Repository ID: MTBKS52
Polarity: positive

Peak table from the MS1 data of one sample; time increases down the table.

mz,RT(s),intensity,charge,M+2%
592.591,845,2.0e1,-,-
526.425,845,1.8e1,-,-
685.139,845,1.6e1,-,-
642.563,845,8.1e0,-,-
142.993,845,2.3e1,-,-
541.190,846,6.9e1,-,-
493.461,846,1.1e1,-,-
114.074,846,1.1e1,-,-
115.968,846,3.3e1,-,-
337.151,847,5.2e1,-,-
606.607,847,1.9e1,-,-
418.245,847,1.7e1,-,-
352.323,847,1.1e2,-,-
917.523,847,2.8e1,-,-
377.318,847,1.5e1,-,-
790.589,847,9.9e0,-,-
464.418,848,1.8e1,-,-
490.449,848,1.9e1,-,-
542.173,848,1.9e1,-,-
568.548,848,1.5e1,-,-
541.196,849,8.6e1,-,-
337.143,849,6.9e1,-,-
113.016,849,3.7e1,-,-
594.561,849,1.8e1,-,-
476.434,849,1.7e1,-,-
182.969,849,8.3e1,-,-
113.965,849,1.3e1,-,-
143.961,850,4.0e1,-,-
590.557,850,2.9e1,-,-
332.157,850,2.3e1,-,-
531.261,850,2.1e1,-,-
574.544,850,1.7e1,-,-
578.198,850,6.6e1,-,-
492.457,851,2.7e1,-,-
544.485,851,1.3e1,-,-
356.282,851,8.1e0,-,-
448.265,852,6.0e1,-,-
271.098,852,3.7e1,2,-
304.976,852,3.4e1,-,-
575.423,852,2.6e1,-,-
488.437,852,2.3e1,-,-
290.613,852,5.6e1,-,-
491.159,852,3.0e1,-,-
536.519,852,2.2e1,-,-
438.409,853,2.3e1,-,-
473.270,853,2.2e1,-,-
454.438,853,1.9e1,-,-
101.013,853,1.3e1,-,-
707.464,853,1.2e1,-,-
270.098,853,8.3e1,-,-
578.203,853,6.7e1,-,-
608.613,853,2.4e1,-,-
100.958,853,1.0e1,-,-
965.561,854,7.6e1,-,-
448.259,854,5.1e1,-,-
100.011,854,1.9e1,-,-
484.501,854,1.4e1,-,-
483.283,854,9.8e1,-,-
141.977,854,6.2e1,-,-
140.995,854,5.3e1,-,-
101.072,854,3.0e1,-,-
506.473,854,2.3e1,-,-
456.461,854,1.3e1,-,-
806.390,854,7.1e0,-,-
527.234,855,5.2e1,-,-
711.477,855,4.4e1,-,-
352.334,855,1.9e1,-,-
507.460,855,1.1e1,-,-
734.473,855,5.4e1,-,-
144.972,855,1.2e1,-,-
506.252,856,1.1e2,-,-
483.272,856,8.6e1,-,-
125.970,856,1.2e1,-,-
488.387,856,2.3e1,-,-
533.462,857,1.0e1,-,-
195.988,857,8.1e0,-,-
664.668,857,1.8e1,-,-
113.966,858,2.4e1,-,-
623.628,858,1.2e1,-,-
465.421,858,9.7e0,-,-
313.908,859,1.4e1,-,-
337.274,860,6.7e1,-,-
112.517,860,3.9e1,-,-
270.598,860,1.2e1,-,-
663.679,860,7.1e0,-,-
117.963,860,1.2e1,-,-
454.451,861,2.8e1,-,-
101.069,861,2.6e1,-,-
156.989,861,1.0e1,-,-
554.577,862,2.7e1,-,-
581.577,862,1.6e1,-,-
551.550,862,1.6e1,-,-
145.982,862,1.1e1,-,-
165.997,862,2.5e1,-,-
562.530,863,2.4e1,-,-
139.993,863,1.1e2,-,-
399.311,863,5.4e1,-,-
466.442,863,3.7e1,-,-
546.500,863,2.7e1,-,-
588.570,863,1.9e1,-,-
664.636,863,1.3e1,-,-
100.011,864,2.3e1,-,-
112.518,864,4.0e1,-,-
518.501,864,1.9e1,-,-
243.894,865,5.0e1,-,-
634.629,865,3.0e1,-,-
355.281,866,4.7e1,-,-
243.887,866,4.2e1,-,-
552.561,866,3.1e1,-,-
125.976,866,1.7e1,-,-
113.962,866,1.6e1,-,-
184.991,867,8.9e1,-,-
223.995,867,5.8e1,-,-
520.491,867,3.9e1,-,-
524.494,867,2.3e1,-,-
435.267,867,1.6e1,-,-
456.436,867,1.4e1,-,-
286.913,867,1.2e1,-,-
677.646,867,9.1e0,-,-
110.018,868,2.5e1,-,-
186.987,868,3.5e1,-,-
563.562,868,1.6e1,-,-
494.475,869,4.3e1,-,-
620.622,869,2.6e1,-,-
470.465,869,2.1e1,-,-
572.533,869,1.6e1,-,-
141.981,869,6.9e1,-,-
352.313,869,1.6e1,-,-
588.532,870,2.6e1,-,-
624.635,870,1.5e1,-,-
182.970,870,9.0e1,-,-
143.965,870,6.7e1,-,-
178.996,870,1.9e1,-,-
417.252,871,3.8e1,-,-
115.966,871,3.0e1,-,-
312.261,871,2.0e1,-,-
658.631,871,2.0e1,-,-
101.014,871,1.7e1,-,-
184.993,871,9.4e1,-,-
223.998,871,6.1e1,-,-
624.654,872,2.3e1,-,-
428.420,872,1.3e1,-,-
114.015,872,1.2e1,-,-
478.449,872,3.4e1,-,-
243.892,873,6.2e1,-,-
520.491,873,3.9e1,-,-
630.596,873,2.5e1,-,-
142.998,873,2.3e1,-,-
481.458,873,1.7e1,-,-
494.488,873,5.1e1,-,-
145.964,873,2.6e1,-,-
666.724,873,8.1e0,-,-
492.448,874,3.4e1,-,-
114.075,874,1.2e1,-,-
625.609,874,1.0e1,-,-
141.000,875,5.7e1,-,-
480.454,875,4.6e1,-,-
468.466,875,3.8e1,-,-
590.546,875,2.8e1,-,-
526.543,875,2.7e1,-,-
110.020,875,2.2e1,-,-
101.008,875,1.2e1,-,-
620.607,875,3.4e1,-,-
355.286,875,2.1e1,-,-
491.455,875,1.4e1,-,-
182.968,876,8.9e1,-,-
141.985,876,5.8e1,-,-
452.419,876,2.7e1,-,-
504.454,876,2.3e1,-,-
516.468,876,2.0e1,-,-
654.669,876,1.4e1,-,-
112.518,877,3.9e1,-,-
575.544,877,1.9e1,-,-
593.581,877,1.6e1,-,-
145.949,878,1.9e1,-,-
704.677,878,1.2e1,-,-
568.581,878,2.9e1,-,-
630.604,878,2.6e1,-,-
154.973,878,2.1e1,-,-
565.552,878,1.6e1,-,-
690.697,878,1.3e1,-,-
156.985,878,1.1e1,-,-
142.989,879,2.4e1,-,-
602.577,879,2.1e1,-,-
562.541,879,4.2e1,-,-
367.630,879,3.9e1,-,-
560.527,879,3.8e1,-,-
576.550,879,3.6e1,-,-
662.660,879,3.0e1,-,-
582.589,879,2.9e1,-,-
523.506,879,2.4e1,-,-
245.884,879,2.1e1,-,-
101.508,879,1.2e1,-,-
612.579,879,9.7e0,-,-
636.297,880,4.4e1,-,-
588.549,880,3.0e1,-,-
125.971,880,1.2e1,-,-
506.279,880,6.7e0,-,-
655.335,880,8.4e1,-,-
141.981,880,7.6e1,-,-
